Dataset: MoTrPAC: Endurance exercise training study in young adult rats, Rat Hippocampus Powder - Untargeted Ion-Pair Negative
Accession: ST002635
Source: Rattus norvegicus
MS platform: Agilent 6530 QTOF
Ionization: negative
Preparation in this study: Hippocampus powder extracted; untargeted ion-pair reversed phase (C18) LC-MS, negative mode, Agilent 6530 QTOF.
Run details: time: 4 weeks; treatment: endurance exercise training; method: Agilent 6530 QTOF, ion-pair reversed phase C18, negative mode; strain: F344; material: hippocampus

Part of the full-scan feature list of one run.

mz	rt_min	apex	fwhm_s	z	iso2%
937.147	9.51	2.6e3	4	-	-
387.043	9.51	2.0e3	7	-	-
759.112	9.51	1.8e3	5	1	-
633.126	9.51	1.6e3	14	-	-
915.167	9.51	1.1e3	6	-	-
582.057	9.51	9.3e2	9	-	-
1004.116	9.53	4.0e3	5	1	-
1028.106	9.53	2.9e3	5	1	-
612.064	9.53	2.4e3	7	-	-
543.087	9.53	2.1e3	7	1	-
1026.099	9.53	1.9e3	5	-	-
688.060	9.53	1.6e3	5	-	-
710.040	9.53	1.5e3	7	-	-
998.102	9.53	1.4e3	9	1	-
907.070	9.53	1.2e3	6	-	-
645.096	9.53	1.1e3	8	-	-
1197.137	9.53	1.0e3	4	-	-
959.128	9.53	9.5e2	6	1	-
481.053	9.53	9.4e2	5	-	-
435.121	9.53	9.2e2	7	-	-
653.078	9.55	2.4e3	6	-	-
1177.156	9.55	2.3e3	6	1	-
740.116	9.55	1.9e3	10	1	-
708.103	9.55	1.3e3	7	-	-
505.062	9.55	1.3e3	6	-	-
409.021	9.55	1.2e3	7	-	-
273.966	9.55	1.2e3	8	-	-
450.030	9.55	1.1e3	6	-	-
88.041	9.55	1.0e3	8	-	-
415.035	9.56	2.4e3	8	1	-
456.049	9.56	2.1e3	7	-	-
478.030	9.56	1.3e3	5	-	-
610.058	9.56	1.2e3	7	-	-
831.077	9.56	9.8e2	6	-	-
673.054	9.58	1.5e3	5	-	-
675.060	9.58	1.5e3	6	-	-
697.042	9.58	1.3e3	4	-	-
397.088	9.60	1.1e3	5	-	-
415.098	9.60	1.1e3	4	-	-
392.113	9.61	1.7e3	5	-	-
1169.126	9.61	1.5e3	4	-	-
659.111	9.61	1.1e3	5	-	-
1191.107	9.61	1.1e3	10	-	-
755.094	9.63	3.7e3	6	1	15
777.077	9.63	3.3e3	6	-	-
497.101	9.63	2.1e3	7	-	-
927.109	9.63	1.4e3	5	1	-
1147.146	9.63	1.4e3	4	-	-
146.967	9.63	1.3e3	8	-	-
1192.198	9.63	1.1e3	4	-	-
996.085	9.63	1.0e3	5	-	-
1177.071	9.63	1.0e3	5	-	-
659.013	9.63	1.0e3	5	-	-
771.066	9.63	9.9e2	5	-	-
810.049	9.65	2.9e3	6	1	42
856.070	9.65	2.7e3	5	-	-
1106.071	9.65	2.0e3	5	1	-
1084.092	9.65	1.9e3	5	-	-
1183.079	9.65	1.7e3	4	1	-
961.087	9.65	1.7e3	5	-	-
662.047	9.65	1.4e3	5	-	-
906.124	9.65	1.4e3	6	-	-
878.053	9.65	1.3e3	5	-	-
905.125	9.65	1.2e3	6	-	-
498.106	9.65	1.2e3	5	-	-
963.151	9.65	1.1e3	5	-	-
792.127	9.65	1.1e3	6	-	-
1170.210	9.65	9.1e2	6	-	-
834.088	9.66	4.1e3	5	1	-
687.051	9.66	3.9e3	7	-	-
135.031	9.66	2.9e3	7	-	-
382.101	9.66	2.8e3	7	-	-
682.128	9.66	2.2e3	14	-	-
1108.096	9.66	2.1e3	8	1	-
939.105	9.66	1.4e3	6	1	-
917.125	9.66	1.2e3	6	1	-
660.100	9.66	1.1e3	11	-	-
709.035	9.66	1.1e3	10	-	-
1039.043	9.66	9.1e2	6	-	-
1130.072	9.68	2.5e3	7	1	25
694.002	9.68	1.9e3	5	-	-
990.024	9.68	1.6e3	5	-	-
138.970	9.68	1.6e3	5	-	-
740.023	9.68	1.3e3	6	-	-
275.017	9.68	9.2e2	5	-	-
718.041	9.70	2.3e3	6	1	-
672.021	9.70	2.1e3	6	-	-
801.078	9.70	2.1e3	7	1	-
968.044	9.70	2.0e3	6	-	-
1067.034	9.70	1.5e3	6	-	-
823.059	9.70	1.4e3	7	-	-
1152.050	9.70	1.2e3	6	1	-
639.044	9.70	1.2e3	7	-	-
845.037	9.70	1.1e3	7	-	-
1137.028	9.70	9.8e2	10	-	-
358.056	9.70	9.4e2	6	-	-
963.072	9.70	8.9e2	5	-	-
929.005	9.71	4.2e3	6	1	12
464.000	9.71	3.2e3	6	-	-
678.097	9.71	2.2e3	7	1	-
950.992	9.71	1.8e3	5	-	-
601.992	9.71	8.9e2	4	-	-
868.002	9.73	3.7e3	5	-	-
402.996	9.73	3.6e3	7	-	-
504.078	9.73	3.2e3	6	-	-
526.997	9.73	2.5e3	7	-	-
889.983	9.73	2.5e3	5	-	-
548.977	9.73	1.5e3	9	-	-
1118.250	9.73	9.7e2	7	-	-
487.974	9.73	9.2e2	5	-	-
806.998	9.75	1.1e3	7	-	-
984.380	9.75	1.0e3	7	-	-
184.985	9.75	1.0e3	5	-	-
282.953	9.76	1.3e3	5	-	-
708.146	9.76	1.2e3	5	-	-
514.040	9.76	1.1e3	11	-	-
195.993	9.76	9.8e2	6	-	-
369.275	9.76	9.6e2	5	-	-
1185.093	9.78	4.1e3	5	1	17
61.989	9.78	3.4e3	10	-	-
827.047	9.78	2.0e3	5	-	-
59.015	9.78	1.8e3	14	-	-
928.063	9.78	1.2e3	5	-	-
782.018	9.78	1.1e3	6	-	-
539.985	9.78	1.0e3	6	-	-
561.967	9.78	1.0e3	4	-	-
529.124	9.78	9.7e2	5	-	-
605.108	9.80	3.3e3	4	1	-
306.076	9.80	1.6e3	6	-	-
119.035	9.80	1.1e3	7	-	-
959.984	9.81	3.9e3	4	-	-
938.002	9.81	2.2e3	4	-	-
1180.029	9.81	1.9e3	5	-	-
1107.141	9.83	2.6e3	6	1	-
882.035	9.83	2.5e3	4	-	-
806.050	9.83	2.4e3	4	-	-
1129.119	9.83	1.5e3	4	1	-
1104.045	9.85	3.0e3	6	1	-
1102.078	9.85	1.2e3	5	-	-
696.144	9.86	3.0e3	8	1	-
798.935	9.86	2.9e3	4	-	-
782.015	9.86	2.7e3	10	-	-
820.917	9.86	1.6e3	4	-	-
1135.108	9.86	1.1e3	10	-	-
266.958	9.86	1.0e3	4	-	-
1169.090	9.86	1.0e3	11	-	-
847.138	9.86	8.9e2	6	-	-
1113.127	9.88	3.7e3	9	1	-
722.949	9.88	3.3e3	7	-	-
436.956	9.88	1.8e3	5	-	-
1084.927	9.88	1.5e3	6	-	-
1081.988	9.88	1.1e3	5	-	-
1056.930	9.90	1.9e3	4	-	-
641.203	9.90	1.9e3	7	-	-
685.005	9.90	1.7e3	5	-	-
885.965	9.90	1.5e3	8	-	-
523.991	9.90	1.5e3	9	-	-
716.937	9.90	1.2e3	6	-	-
1046.977	9.90	1.1e3	8	-	-
1158.923	9.90	1.1e3	5	-	-
907.953	9.90	1.0e3	9	-	-
1122.008	9.90	9.1e2	5	-	-
772.038	9.91	3.6e3	6	-	-
803.971	9.91	1.9e3	8	-	-
1171.958	9.91	1.8e3	9	-	-
1143.972	9.91	1.7e3	8	1	-
773.084	9.91	1.2e3	9	-	-
1169.022	9.91	1.0e3	11	-	-
542.069	9.91	9.9e2	5	-	-
982.016	9.91	9.8e2	23	-	-
868.070	9.93	2.9e3	7	-	-
781.037	9.93	2.7e3	9	-	-
1070.973	9.93	2.5e3	5	-	-
905.963	9.93	2.3e3	5	-	-
681.073	9.93	2.3e3	7	-	-
807.042	9.93	2.0e3	8	1	-
1136.025	9.93	1.8e3	7	-	-
912.073	9.93	1.8e3	10	-	-
612.012	9.93	1.2e3	4	-	-
1134.013	9.93	9.7e2	7	-	-
739.006	9.93	8.9e2	7	-	-
448.004	9.95	4.0e3	8	1	-
999.110	9.95	2.5e3	6	1	-
807.047	9.95	2.0e3	11	1	-
441.041	9.95	1.6e3	6	-	-
891.009	9.95	1.3e3	9	-	-
1038.172	9.95	1.1e3	12	1	-
897.015	9.96	4.0e3	8	-	-
1175.037	9.96	3.9e3	5	1	-
1088.004	9.96	3.4e3	5	1	-
1158.006	9.96	3.0e3	6	1	-
368.999	9.96	2.6e3	5	-	-
1142.010	9.96	2.5e3	5	1	-
869.049	9.96	2.4e3	6	-	-
1120.027	9.96	2.3e3	5	-	-
730.977	9.96	1.5e3	6	-	-
532.982	9.96	1.3e3	9	-	-
1179.990	9.96	1.1e3	5	-	-
1164.000	9.96	1.1e3	6	-	-
723.008	9.96	9.8e2	5	-	-
1197.021	9.98	3.3e3	5	1	-
818.011	9.98	2.8e3	7	1	-
697.181	9.98	2.5e3	5	1	-
530.008	9.98	1.8e3	9	-	-
918.996	9.98	1.7e3	7	-	-
1131.970	9.98	1.6e3	5	-	-
831.963	9.98	1.4e3	5	-	-
980.931	9.98	1.4e3	4	-	-
690.985	9.98	1.3e3	5	-	-
670.959	9.98	1.1e3	12	-	-
642.966	9.98	1.0e3	4	-	-
893.900	9.98	9.1e2	4	-	-
802.018	9.99	2.1e3	4	-	-
682.957	9.99	1.9e3	5	-	-
674.989	9.99	1.6e3	4	-	-
1002.004	9.99	1.0e3	7	-	-
1124.003	9.99	9.8e2	4	-	-
978.929	9.99	9.0e2	6	-	-
1023.993	9.99	8.9e2	4	-	-
405.030	10.01	2.6e3	6	-	-
552.998	10.01	1.4e3	8	-	-
898.013	10.01	1.4e3	8	-	-
683.993	10.01	1.1e3	6	1	-
662.013	10.03	2.3e3	6	-	-
518.086	10.03	1.7e3	5	-	-
674.085	10.04	1.6e3	9	-	-
485.102	10.04	1.6e3	7	-	-
662.158	10.06	2.9e3	7	1	-
604.108	10.08	1.7e3	6	-	-
720.144	10.09	2.3e3	9	1	-
611.145	10.11	3.3e3	27	1	18
493.108	10.11	1.1e3	4	-	-
803.838	10.11	1.0e3	13	-	-
683.164	10.11	8.9e2	4	-	-
527.971	10.18	1.4e3	18	-	-
572.201	10.18	1.2e3	7	-	-
455.098	10.18	1.1e3	8	-	-
722.949	10.19	2.8e3	6	1	-
1040.963	10.19	1.9e3	6	1	-
766.107	10.19	1.6e3	7	1	-
1018.981	10.19	1.6e3	4	-	-
1084.927	10.19	1.1e3	5	-	-
845.987	10.19	1.1e3	8	-	-
633.125	10.19	9.1e2	23	-	-
404.131	10.21	2.7e3	6	-	-
1062.945	10.21	2.2e3	5	-	-
867.967	10.21	1.6e3	6	1	-
744.128	10.21	1.6e3	6	-	-
912.197	10.21	1.2e3	6	-	-
829.907	10.21	1.1e3	7	-	-
744.932	10.23	1.2e3	8	-	-
784.151	10.23	1.1e3	8	-	-
426.114	10.23	9.7e2	6	-	-
889.946	10.23	9.4e2	10	-	-
726.172	10.26	2.8e3	5	-	-
762.169	10.26	2.3e3	7	1	-
689.159	10.26	1.2e3	6	1	-
565.144	10.26	1.1e3	6	-	-
217.065	10.28	2.8e3	5	-	-
435.138	10.28	2.6e3	4	-	-
734.159	10.28	1.4e3	19	-	-
784.062	10.28	1.1e3	6	-	-
466.049	10.29	1.1e3	5	-	-
909.378	10.31	2.7e3	7	1	-
444.070	10.31	1.1e3	8	-	-
1071.216	10.33	2.1e3	7	1	-
1093.197	10.33	1.4e3	7	1	-
61.989	10.34	3.8e3	21	-	-
443.250	10.34	1.0e3	5	-	-
711.109	10.36	2.1e3	4	-	-
683.166	10.36	2.0e3	9	1	-
572.219	10.36	1.6e3	7	-	-
774.074	10.36	1.5e3	7	-	-
1043.159	10.38	3.1e3	5	1	-
717.084	10.38	2.1e3	5	-	-
410.043	10.38	1.9e3	6	-	-
643.078	10.38	1.5e3	7	1	-
1065.139	10.38	1.2e3	5	-	-
495.021	10.38	1.2e3	6	-	-
853.164	10.38	1.2e3	5	-	-
705.149	10.38	9.8e2	7	-	-
780.079	10.38	9.0e2	8	-	-
695.103	10.39	4.1e3	7	1	-
667.107	10.39	3.6e3	6	1	-
289.069	10.39	3.4e3	5	-	-
991.135	10.39	2.6e3	6	1	-
347.048	10.39	2.6e3	8	-	-
752.095	10.39	2.6e3	8	-	-
637.123	10.39	2.5e3	4	-	-
848.058	10.39	2.5e3	9	-	-
963.194	10.39	2.4e3	5	-	-
665.064	10.39	2.1e3	8	1	-
689.088	10.39	1.6e3	5	-	-
1094.159	10.39	1.6e3	5	1	-
550.109	10.39	1.5e3	4	-	-
1180.116	10.39	1.5e3	7	1	-
771.095	10.39	1.4e3	6	-	-
407.070	10.39	1.3e3	5	-	-
985.180	10.39	1.2e3	4	-	-
1100.150	10.39	1.1e3	6	-	-
768.091	10.39	9.3e2	6	-	-
588.128	10.39	9.2e2	5	-	-
862.991	10.39	9.0e2	5	-	-
832.061	10.41	4.2e3	6	-	-
949.214	10.41	4.1e3	5	1	-
1078.168	10.41	3.7e3	6	1	-
941.212	10.41	3.6e3	5	1	-
403.009	10.41	3.6e3	10	-	-
749.114	10.41	3.6e3	7	1	-
1056.186	10.41	3.4e3	6	1	-
128.035	10.41	3.3e3	5	-	-
650.147	10.41	3.0e3	7	-	-
1158.136	10.41	2.9e3	5	1	-
96.010	10.41	2.9e3	5	-	-
730.114	10.41	2.8e3	6	1	-
68.162	10.41	2.7e3	7	-	-
933.246	10.41	2.6e3	5	1	-
1015.162	10.41	2.6e3	6	1	-
1188.444	10.41	2.5e3	5	1	26
388.062	10.41	2.2e3	6	-	-
727.129	10.41	2.2e3	7	-	-
1174.128	10.41	2.0e3	7	1	-
976.219	10.41	1.9e3	5	-	-
1053.202	10.41	1.5e3	6	-	-
1097.170	10.41	1.5e3	5	1	-
812.148	10.41	1.4e3	5	-	-
95.349	10.41	1.4e3	5	-	-
68.411	10.41	1.3e3	7	-	-
862.368	10.41	1.2e3	7	-	-
998.200	10.41	1.2e3	7	-	-
672.131	10.41	1.0e3	7	-	-
798.342	10.41	9.7e2	6	-	-
429.051	10.41	9.7e2	5	-	-
959.224	10.41	9.1e2	5	-	-
1124.410	10.41	9.0e2	4	-	-
1075.185	10.43	3.7e3	5	1	-
146.046	10.43	3.5e3	4	-	-
68.327	10.43	2.7e3	6	-	-
68.245	10.43	2.7e3	7	-	-
68.079	10.43	2.4e3	6	-	-
1166.460	10.43	1.5e3	5	1	-
97.451	10.43	1.3e3	4	-	-
69.993	10.43	1.2e3	8	-	-
95.254	10.43	1.2e3	4	-	-
1196.109	10.43	1.2e3	7	-	-
95.444	10.43	1.2e3	4	-	-
840.389	10.43	1.2e3	5	-	-
663.095	10.43	1.0e3	5	-	-
67.996	10.43	9.9e2	6	-	-
1138.219	10.43	9.7e2	5	-	-
790.168	10.44	3.3e3	8	1	29
823.151	10.44	2.5e3	7	1	-
182.046	10.44	1.3e3	7	-	-
69.911	10.44	1.0e3	8	-	-
70.162	10.44	1.0e3	6	-	-
849.060	10.44	9.4e2	12	-	-
1013.176	10.46	1.8e3	6	-	-
1136.191	10.48	3.1e3	4	-	-
1035.166	10.48	1.3e3	6	-	-
743.027	10.48	9.9e2	12	-	-
587.097	10.51	2.6e3	8	-	-
1007.044	10.51	1.1e3	9	1	-
1172.156	10.51	1.0e3	6	-	-
745.022	10.51	1.0e3	4	-	-
709.088	10.53	3.1e3	4	1	-
693.192	10.53	1.8e3	6	-	-
191.020	10.53	1.6e3	7	-	-
237.008	10.53	1.2e3	5	-	-
671.208	10.53	1.1e3	4	-	-
830.190	10.54	3.7e3	4	-	-
1013.064	10.54	2.9e3	4	1	-
569.026	10.54	2.8e3	6	1	-
937.149	10.54	2.7e3	5	1	-
695.283	10.54	2.7e3	7	1	-
506.026	10.54	1.4e3	6	-	-
985.064	10.54	1.2e3	6	-	-
892.120	10.54	1.2e3	9	-	-
955.028	10.54	8.9e2	10	-	-
61.989	10.56	3.3e3	8	-	-
798.237	10.56	2.6e3	4	1	-
874.152	10.56	2.5e3	6	-	-
1081.382	10.56	2.1e3	4	1	-
654.005	10.56	1.9e3	8	1	-
588.034	10.56	1.4e3	6	-	-
959.130	10.56	1.2e3	5	-	-
1044.105	10.56	1.1e3	5	-	-
877.262	10.56	1.0e3	4	-	-
509.140	10.58	3.2e3	7	1	-
515.091	10.58	1.5e3	6	-	-
591.144	10.58	1.5e3	6	-	-
738.981	10.58	1.0e3	7	-	-
760.964	10.58	9.0e2	6	-	-
512.116	10.59	1.4e3	7	-	-
600.066	10.59	1.1e3	5	-	-
594.117	10.59	1.0e3	5	-	-
610.112	10.61	1.1e3	6	-	-
622.991	10.63	3.6e3	6	-	-
850.109	10.63	1.1e3	11	1	-
792.946	10.64	2.2e3	5	-	-
707.969	10.64	2.0e3	6	-	-
